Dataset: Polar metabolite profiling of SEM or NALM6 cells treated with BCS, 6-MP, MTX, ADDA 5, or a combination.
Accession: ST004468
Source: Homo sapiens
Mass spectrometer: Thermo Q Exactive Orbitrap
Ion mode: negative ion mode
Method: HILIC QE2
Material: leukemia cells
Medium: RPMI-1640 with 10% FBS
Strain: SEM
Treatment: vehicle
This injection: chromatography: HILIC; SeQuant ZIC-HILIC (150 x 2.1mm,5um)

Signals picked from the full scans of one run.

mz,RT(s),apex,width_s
362.042,435,4.4e5,4
276.987,435,4.4e5,3
217.036,435,4.2e5,6
245.016,435,4.1e5,3
142.016,435,3.6e5,10
333.047,435,3.6e5,7
241.021,435,3.6e5,10
555.021,435,3.5e5,4
493.064,435,3.5e5,7
287.041,435,3.5e5,4
120.071,435,3.4e5,12
256.046,435,3.4e5,3
269.039,435,3.3e5,3
593.960,435,3.3e5,7
122.087,435,3.2e5,6
378.988,435,3.2e5,6
291.053,435,3.1e5,4
247.046,435,3.0e5,5
127.005,435,3.0e5,16
165.068,435,3.0e5,10
293.051,435,2.9e5,5
235.046,435,2.9e5,3
246.030,435,2.7e5,4
381.970,435,2.7e5,3
123.058,435,2.7e5,19
292.011,435,2.7e5,3
152.037,435,2.6e5,18
393.049,435,2.5e5,4
245.031,435,2.4e5,3
153.068,435,2.4e5,6
288.975,435,2.3e5,4
203.021,435,2.3e5,4
229.987,435,2.3e5,4
407.064,435,2.3e5,6
187.026,435,2.3e5,4
291.036,435,2.2e5,7
151.053,435,2.1e5,10
192.052,435,2.1e5,7
110.026,435,2.0e5,16
465.069,435,2.0e5,4
125.026,435,1.9e5,4
274.057,435,1.9e5,7
439.045,435,1.8e5,3
122.026,435,1.8e5,16
417.048,435,1.8e5,4
277.057,435,1.8e5,4
322.997,435,1.7e5,4
505.001,435,1.6e5,4
246.023,435,1.6e5,4
452.041,435,1.6e5,6
377.054,435,1.6e5,6
319.048,435,1.6e5,4
373.022,435,1.6e5,6
274.025,435,1.6e5,7
155.048,435,1.6e5,9
353.073,435,1.6e5,3
303.084,435,1.5e5,7
197.031,435,1.5e5,9
390.049,435,1.4e5,7
447.059,435,1.4e5,3
269.078,435,1.4e5,4
284.041,435,1.3e5,3
381.049,435,1.3e5,6
389.053,435,1.3e5,4
257.030,435,1.3e5,4
126.021,435,1.3e5,18
152.997,437,2.0e5,12
145.053,437,1.3e5,6
361.023,440,3.8e5,4
230.011,440,8.3e5,6
161.010,440,6.7e5,9
431.095,440,5.5e5,10
233.031,440,5.0e5,3
275.021,440,4.0e5,3
273.062,440,1.4e5,6
138.021,441,1.7e6,15
233.031,443,4.0e5,3
265.056,443,3.5e5,12
390.037,446,1.7e6,3
333.019,446,1.4e6,6
85.029,446,1.4e6,4
289.029,446,1.2e6,11
275.997,446,8.5e5,3
278.013,446,6.6e5,9
228.997,446,4.6e5,9
322.003,446,4.5e5,12
233.031,446,3.9e5,3
298.003,446,3.7e5,3
126.906,446,3.6e5,12
319.987,446,2.7e5,3
162.042,446,2.7e5,13
304.036,446,2.4e5,3
396.970,446,1.6e5,10
315.017,446,1.5e5,4
406.044,446,1.5e5,5
212.076,447,4.9e5,12
169.993,449,2.0e6,6
110.992,449,1.8e6,6
181.993,449,1.6e6,6
152.990,449,1.6e6,6
273.976,449,1.5e6,4
276.987,449,1.3e6,4
303.975,449,1.2e6,4
275.979,449,1.2e6,4
362.993,449,1.2e6,3
260.993,449,9.5e5,3
269.039,449,9.3e5,4
121.001,449,9.3e5,4
175.026,449,9.1e5,6
190.095,449,8.9e5,18
242.029,449,8.3e5,5
123.016,449,6.7e5,4
245.015,449,6.4e5,4
232.974,449,6.0e5,4
321.001,449,5.6e5,3
261.981,449,5.6e5,4
241.021,449,5.5e5,4
233.982,449,5.1e5,4
180.068,449,5.0e5,19
409.043,449,4.9e5,4
242.982,449,4.8e5,4
245.981,449,4.6e5,4
245.972,449,4.5e5,4
167.006,449,4.5e5,19
132.058,449,4.2e5,10
227.005,449,4.1e5,4
408.059,449,3.3e5,4
151.053,449,3.0e5,6
119.026,449,2.9e5,6
168.985,449,2.7e5,6
134.037,449,2.6e5,10
380.986,449,2.5e5,3
135.058,449,2.3e5,6
291.083,449,2.2e5,4
121.042,449,2.2e5,19
133.053,449,2.1e5,6
244.973,449,1.9e5,4
201.052,449,1.7e5,12
136.053,449,1.7e5,21
118.043,449,1.7e5,18
277.944,449,1.6e5,4
230.982,449,1.6e5,4
108.005,449,1.5e5,6
367.990,449,1.4e5,4
383.047,452,1.8e6,6
147.031,452,1.3e6,10
99.009,452,7.7e5,4
87.009,452,6.6e5,4
119.036,452,2.3e5,6
106.997,452,1.8e5,4
304.036,453,2.0e6,3
461.075,453,1.4e6,3
307.989,453,1.3e6,3
390.037,453,8.8e5,3
320.043,453,7.4e5,3
293.052,453,6.4e5,3
249.062,453,6.3e5,3
586.993,453,6.0e5,3
406.044,453,6.0e5,3
397.042,453,4.3e5,4
275.041,453,4.2e5,3
277.037,453,3.2e5,3
382.966,453,3.0e5,3
487.095,453,2.9e5,3
298.003,453,2.8e5,3
303.036,453,2.6e5,3
380.986,453,2.1e5,3
407.064,453,2.0e5,3
493.065,453,1.7e5,3
263.066,453,1.5e5,3
233.031,453,1.4e5,4
321.985,453,1.4e5,5
401.058,453,1.3e5,3
220.036,453,3.6e5,3
350.976,453,2.1e5,3
189.022,453,1.7e5,7
215.020,453,1.4e5,13
220.036,456,5.6e5,3
109.042,456,5.1e5,27
586.993,459,1.3e6,5
260.993,459,1.1e6,5
229.987,459,9.0e5,4
366.987,459,4.9e5,5
426.937,459,4.9e5,5
273.976,459,3.9e5,3
275.980,459,3.8e5,3
253.002,459,3.4e5,7
303.975,459,3.3e5,4
350.976,459,3.2e5,6
380.986,459,2.8e5,5
410.960,459,2.6e5,4
261.981,459,2.5e5,4
416.948,459,2.2e5,4
363.997,459,1.5e5,5
398.957,459,1.4e5,4
478.088,459,1.3e5,6
275.013,459,1.4e6,5
228.013,459,4.7e5,9
245.972,459,4.6e5,4
245.016,459,2.3e5,5
138.021,461,2.2e6,4
138.003,461,2.2e6,6
257.031,461,1.8e6,3
233.048,461,1.7e6,4
461.074,461,1.7e6,4
249.062,461,1.5e6,4
323.043,461,1.5e6,4
165.042,461,1.4e6,6
276.987,461,1.3e6,5
153.021,461,1.2e6,4
406.044,461,1.2e6,4
141.021,461,1.1e6,6
182.010,461,1.1e6,12
124.000,461,1.0e6,6
277.037,461,9.0e5,4
243.051,461,8.8e5,4
419.064,461,8.8e5,4
365.995,461,8.8e5,5
319.047,461,8.8e5,4
374.078,461,8.3e5,4
790.941,461,8.2e5,6
293.051,461,8.0e5,4
390.037,461,8.0e5,4
201.041,461,7.0e5,6
476.086,461,6.7e5,4
259.046,461,6.5e5,6
304.048,461,6.3e5,4
127.005,461,6.2e5,6
245.039,461,6.1e5,6
275.041,461,5.8e5,5
382.965,461,5.4e5,4
212.076,461,5.2e5,10
192.052,461,5.0e5,4
199.983,461,4.5e5,6
121.001,461,4.4e5,4
479.085,461,4.3e5,4
335.062,461,4.3e5,4
460.078,461,4.2e5,4
291.008,461,4.1e5,3
505.065,461,4.0e5,5
123.016,461,4.0e5,10
407.064,461,3.9e5,5
231.051,461,3.8e5,3
549.987,461,3.6e5,4
575.107,461,3.6e5,5
249.043,461,3.6e5,5
183.031,461,3.5e5,4
363.038,461,3.4e5,4
437.074,461,3.4e5,5
275.021,461,3.3e5,5
229.977,461,3.3e5,4
279.053,461,3.2e5,5
531.116,461,3.2e5,4
405.048,461,3.2e5,5
232.051,461,3.1e5,5
113.026,461,3.1e5,4
168.014,461,3.0e5,12
137.037,461,2.9e5,31
487.095,461,2.9e5,4
228.997,461,2.7e5,3
523.074,461,2.7e5,5
130.042,461,2.6e5,6
431.095,461,2.6e5,4
122.992,461,2.6e5,12
148.053,461,2.6e5,6
475.089,461,2.5e5,5
145.053,461,2.5e5,6
303.052,461,2.5e5,5
298.003,461,2.4e5,4
120.058,461,2.3e5,6
125.026,461,2.3e5,4
295.885,461,2.2e5,5
347.043,461,2.2e5,5
277.057,461,2.2e5,5
131.038,461,2.1e5,6
367.006,461,2.1e5,5
232.064,461,2.1e5,5
263.041,461,2.0e5,4
322.059,461,2.0e5,5
163.064,461,2.0e5,4
321.027,461,1.9e5,5
379.979,461,1.9e5,5
247.046,461,1.9e5,5
307.067,461,1.9e5,4
287.058,461,1.8e5,4
213.982,461,1.8e5,33
185.970,461,1.8e5,4
260.059,461,1.8e5,6
243.032,461,1.7e5,4
162.069,461,1.7e5,4
306.064,461,1.6e5,5
425.004,461,1.6e5,6
157.053,461,1.6e5,4
123.010,461,1.6e5,6
277.995,461,1.5e5,4
122.037,461,1.5e5,21
294.993,461,1.5e5,5
276.041,461,1.5e5,5
297.883,461,1.5e5,5
119.026,461,1.4e5,6
379.069,461,1.4e5,6
307.004,461,1.4e5,6
245.031,461,1.4e5,5
404.045,461,1.4e5,4
193.008,461,1.4e5,22
394.760,461,1.4e5,10
147.069,461,1.4e5,4
225.041,461,1.4e5,3
124.024,461,1.3e5,4
137.026,461,1.3e5,6
261.966,461,1.3e5,6
353.008,461,1.3e5,4
293.176,461,1.3e5,4
474.087,461,1.3e5,5
493.065,461,1.3e5,6
290.032,461,1.3e5,4
133.042,461,1.3e5,4
288.975,461,1.3e5,5
233.031,462,4.5e5,6
147.031,462,1.5e6,6
101.025,462,7.4e5,6
206.031,462,6.9e5,6
87.009,462,6.6e5,4
99.009,462,4.7e5,6
135.031,462,4.3e5,15
162.042,462,4.2e5,6
85.029,462,3.0e5,6
172.026,462,1.5e5,4
406.044,466,1.5e6,3
390.050,466,1.4e6,3
257.031,466,1.4e6,3
262.065,466,9.9e5,3
323.043,466,9.7e5,4
505.065,466,7.9e5,4
351.012,466,5.9e5,3
383.047,466,5.8e5,10
389.053,466,5.3e5,5
382.966,466,5.1e5,5
363.038,466,4.2e5,5
523.075,466,4.1e5,5
424.054,466,3.3e5,5
422.004,466,3.0e5,5
418.068,466,2.6e5,5
347.044,466,2.5e5,6
286.056,466,2.2e5,5
365.054,466,2.2e5,5
403.033,466,2.1e5,5
375.058,466,2.1e5,5
421.044,466,2.0e5,5
486.111,466,2.0e5,5
503.084,466,2.0e5,6
433.044,466,1.8e5,6
364.052,466,1.8e5,5
398.058,466,1.7e5,8
317.033,466,1.7e5,6
425.058,466,1.6e5,5
401.058,466,1.6e5,7
379.979,466,1.4e5,5
381.049,466,1.4e5,5
406.992,466,1.4e5,6
409.026,466,1.4e5,6
147.031,470,1.8e6,5
206.031,470,1.2e6,7
219.032,470,6.4e5,9
175.026,471,1.5e6,9
362.993,471,1.5e6,4
109.042,471,1.4e6,6
167.006,471,1.0e6,6
115.005,471,8.8e5,7
172.026,471,5.8e5,7
193.008,471,5.0e5,22
137.037,471,5.0e5,12
189.053,471,4.7e5,6
148.053,471,4.4e5,6
122.037,471,4.0e5,4
122.026,471,3.3e5,21
352.971,471,3.3e5,3
114.057,471,3.2e5,6
121.053,471,3.2e5,4
291.083,471,2.5e5,4
200.998,471,2.4e5,18
151.052,471,2.3e5,7
151.996,471,2.2e5,7
125.037,471,2.1e5,22
322.003,471,1.9e5,4
207.024,471,1.8e5,9
166.016,471,1.6e5,4
163.064,471,1.4e5,7
242.029,471,1.4e5,6
274.000,473,2.3e6,3
124.000,473,2.2e6,6
261.981,473,2.1e6,3
213.992,473,1.9e6,6
200.018,473,1.8e6,6
199.011,473,1.8e6,6
233.982,473,1.7e6,3
205.987,473,1.6e6,6
586.993,473,1.5e6,4
242.982,473,1.4e6,3
245.981,473,1.2e6,4
